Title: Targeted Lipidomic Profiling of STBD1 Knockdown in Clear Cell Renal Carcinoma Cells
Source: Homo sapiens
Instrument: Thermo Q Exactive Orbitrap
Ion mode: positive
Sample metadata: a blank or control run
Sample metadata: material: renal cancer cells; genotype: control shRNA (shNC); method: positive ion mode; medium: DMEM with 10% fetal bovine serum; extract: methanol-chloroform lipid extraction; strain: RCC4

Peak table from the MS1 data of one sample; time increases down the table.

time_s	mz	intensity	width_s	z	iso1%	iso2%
833	327.217	2.4e4	25	-	-	-
833	265.252	2.4e4	21	-	-	-
835	872.711	2.2e5	21	1	72	20
835	899.730	1.2e5	21	1	36	-
835	424.897	4.8e4	181	-	-	-
835	265.180	4.4e4	7	-	-	-
835	922.726	2.5e4	16	-	-	-
835	383.279	2.5e4	23	-	-	-
835	263.164	2.5e4	25	-	-	-
835	343.248	2.4e4	30	-	-	-
835	482.856	2.3e4	50	-	-	-
835	712.489	2.3e4	172	-	-	-
835	354.895	2.1e4	71	-	-	-
835	353.268	2.0e4	64	-	-	-
835	406.836	1.9e4	20	-	-	-
835	843.733	1.9e4	13	-	-	-
835	223.133	1.8e4	30	-	-	-
835	221.190	1.8e4	54	-	-	-
837	395.406	2.3e5	128	2	47	-
837	979.283	1.7e5	6	-	-	-
837	278.893	7.7e4	130	-	-	-
837	846.695	7.2e4	18	1	52	-
837	352.898	6.8e4	145	-	-	-
837	994.294	5.3e4	6	1	100	72
837	608.634	5.2e4	6	-	-	-
837	967.251	4.9e4	6	-	-	-
837	350.267	4.7e4	160	1	31	-
837	965.254	4.7e4	6	-	-	-
837	966.253	4.7e4	6	-	-	-
837	245.565	4.1e4	6	-	-	-
837	920.709	3.8e4	23	1	56	-
837	760.680	3.8e4	7	-	-	-
837	894.693	3.7e4	20	1	60	-
837	245.066	3.1e4	6	-	-	-
837	502.374	3.0e4	28	-	-	-
837	285.242	3.0e4	21	-	-	-
837	556.860	2.7e4	158	-	-	-
837	235.169	2.6e4	23	-	-	-
837	344.228	2.6e4	21	-	-	-
837	291.195	2.6e4	83	-	-	-
837	208.133	2.5e4	11	-	-	-
837	220.206	2.1e4	23	-	-	-
837	284.910	2.0e4	28	-	-	-
837	325.237	2.0e4	31	-	-	-
837	209.190	1.9e4	15	-	-	-
837	249.221	1.8e4	21	-	-	-
838	676.661	1.9e5	6	1	48	-
838	658.650	1.6e5	6	1	48	-
838	856.679	1.1e5	10	1	36	-
838	311.258	3.0e4	142	-	-	-
838	290.211	2.9e4	16	-	-	-
838	571.551	2.8e4	35	-	-	-
838	432.442	2.4e4	30	-	-	-
838	546.832	2.4e4	23	-	-	-
838	863.877	2.3e4	83	-	-	-
838	257.138	2.2e4	30	-	-	-
838	447.904	2.1e4	28	-	-	-
838	352.321	2.0e4	20	-	-	-
838	301.164	1.9e4	10	-	-	-
840	250.178	5.9e4	246	-	-	-
840	603.535	2.5e4	18	-	-	-
840	237.148	1.9e4	11	-	-	-
840	732.551	1.9e4	13	-	-	-
841	840.729	2.3e5	6	1	56	-
841	822.719	9.1e4	8	1	59	-
841	577.520	2.9e4	20	-	-	-
841	666.507	2.8e4	18	-	-	-
841	800.689	2.0e4	21	-	-	-
841	732.746	1.9e4	56	-	-	-
843	688.600	4.6e5	6	1	52	14
843	751.765	2.8e5	6	1	58	-
843	694.682	2.3e5	6	1	48	-
843	852.646	2.1e5	10	1	59	-
843	737.750	2.1e5	6	1	51	-
843	874.627	1.8e5	8	1	52	20
843	708.698	1.5e5	6	-	-	-
843	656.632	1.1e5	10	1	41	-
843	740.614	9.6e4	6	-	-	-
843	730.586	9.0e4	6	-	-	-
843	614.623	6.8e4	6	-	-	-
843	942.615	6.1e4	8	1	55	-
843	723.734	5.4e4	6	-	-	-
843	689.643	3.9e4	6	-	-	-
843	267.232	3.0e4	21	-	-	-
843	236.164	2.6e4	10	-	-	-
843	465.453	2.1e4	13	-	-	-
843	489.945	2.0e4	11	-	-	-
845	473.265	4.6e4	33	1	42	-
845	792.813	2.4e4	25	-	-	-
845	932.587	2.3e4	7	-	-	-
848	690.582	7.6e4	7	-	-	-
855	796.668	2.1e4	7	-	-	-
858	700.659	1.0e5	8	-	-	-
858	678.677	8.9e4	8	-	-	-
858	453.168	4.8e4	78	-	-	-
858	217.105	2.9e4	91	-	-	-
860	960.785	1.2e5	8	1	59	-
860	608.635	3.6e4	7	1	49	-
861	864.727	9.6e4	7	1	64	-
861	719.776	6.2e4	7	1	51	-
